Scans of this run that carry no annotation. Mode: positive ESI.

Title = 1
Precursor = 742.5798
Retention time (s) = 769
                 MZ  Relative intensity
           148.9974                 400
           170.9796                  86
           301.2097                  73
           302.2204                  53
           323.1960                  81
           333.2019                 981
           334.2088                 212
           335.2034                  53
           443.2543                  76
           465.2368                 130
           467.2539                  94
           487.2177                  61
           573.4818                  44
           599.5071                 178
           601.5123                  81
           621.4849                 269
           739.5272                  79
           740.5727                  80
           742.5823                1000

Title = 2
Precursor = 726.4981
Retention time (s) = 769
                 MZ  Relative intensity
           148.9974                1000
           149.1340                  27
           167.0096                  44
           239.2392                  25
           263.2378                  27
           299.1989                  27
           317.2097                 142
           318.2090                  35
           443.2588                  42
           467.2578                 121
           468.2479                  36
           575.5043                 354
           576.5079                 107
           577.4953                  33
           597.4846                 512
           598.4882                 227
           599.5001                  93
           600.5003                  43
           601.5201                 124
           602.5264                  48
           615.4918                  29
           685.4222                  32
           723.4910                 834
           724.3552                  33
           724.4194                  26
           724.4944                 428
           724.8045                  47
           726.4985                 311

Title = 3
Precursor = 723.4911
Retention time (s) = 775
                 MZ  Relative intensity
            95.0859                  31
           109.1030                  26
           121.1018                  24
           123.1172                  21
           148.9969                1000
           150.0005                  31
           167.0081                  83
           239.2372                  22
           317.2033                  21
           443.2513                  66
           461.2618                  21
           465.2379                  54
           467.2517                  52
           573.4873                 145
           574.4891                  57
           575.5019                 167
           576.5076                  71
           577.5094                  22
           595.4679                 331
           596.4736                 133
           597.4843                 270
           598.4864                 124
           599.4999                  43
           601.5205                  27
           721.4767                 459
           723.4901                 443

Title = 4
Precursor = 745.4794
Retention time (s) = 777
                 MZ  Relative intensity
           109.1011                  30
           148.9967                 981
           167.0086                  99
           170.9792                  90
           301.2112                 112
           323.1932                  47
           325.2078                  49
           443.2522                  56
           465.2344                 286
           466.2372                  49
           467.2541                 106
           471.2835                  42
           483.2476                  30
           487.2164                  81
           489.2325                 113
           599.5012                 231
           600.5076                  63
           601.5144                 259
           602.5204                  68
           619.4751                  51
           621.4080                  43
           621.4847                 433
           622.4863                 154
           623.5001                 499
           624.5038                 134
           743.4604                1000
           743.6013                  50
           745.4730                 969

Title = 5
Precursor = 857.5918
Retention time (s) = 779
                 MZ  Relative intensity
           533.2548                  18
           561.2827                 122
           562.2883                  55
           563.3033                  23
           577.2794                  98
           578.2894                 112
           579.3046                  64
           580.2966                  31
           857.5919                1000

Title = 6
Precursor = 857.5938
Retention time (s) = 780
                 MZ  Relative intensity
           533.2404                  16
           561.2875                 129
           562.2874                  80
           563.3046                  14
           564.2989                  21
           577.2803                 105
           578.2874                  89
           579.2927                  63
           580.2897                  21
           857.5922                1000

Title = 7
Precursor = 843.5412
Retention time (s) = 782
                 MZ  Relative intensity
           503.2453                 429
           504.2470                 177
           505.2609                  24
           521.2553                  88
           522.2509                  51
           564.2391                  36
           565.1396                  20
           565.2437                1000
           566.2463                 366
           567.2460                  58
           772.5020                  24
           780.5470                  25
           840.6970                  29
           843.5379                 338

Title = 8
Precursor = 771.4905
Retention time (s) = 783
                 MZ  Relative intensity
           149.0014                  38
           170.9791                  63
           184.0732                  19
           195.0011                 146
           319.2201                  30
           323.1955                  85
           325.2117                  34
           327.2260                  69
           329.2405                  44
           337.1665                  28
           465.2329                  96
           469.2707                  21
           471.2808                  32
           487.2154                  76
           488.2221                  22
           489.2343                  32
           491.2552                  41
           493.2639                  22
           513.3890                  44
           541.4216                  40
           589.5168                  24
           768.4875                  63
           769.4774                 507
           769.6068                  20
           771.4913                1000

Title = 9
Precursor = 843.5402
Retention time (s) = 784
                 MZ  Relative intensity
           503.2435                 448
           504.2476                 158
           505.2479                  38
           521.2546                  81
           522.2540                  30
           564.2379                  37
           565.2430                1000
           566.1805                  26
           566.2484                 462
           567.2492                  81
           772.4955                  24
           780.5534                  27
           843.5418                 313

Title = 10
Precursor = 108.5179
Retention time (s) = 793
                 MZ  Relative intensity
            57.9380                 465
            74.9379                 177
            87.0055                 253
            97.0102                1000
            99.9498                 280
           101.9483                 535
           102.9573                 212
           106.0158                 431

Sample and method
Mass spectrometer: maXis
This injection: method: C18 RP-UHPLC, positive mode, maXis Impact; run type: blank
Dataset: GFOP - Food - Plate12 fruit vegetable
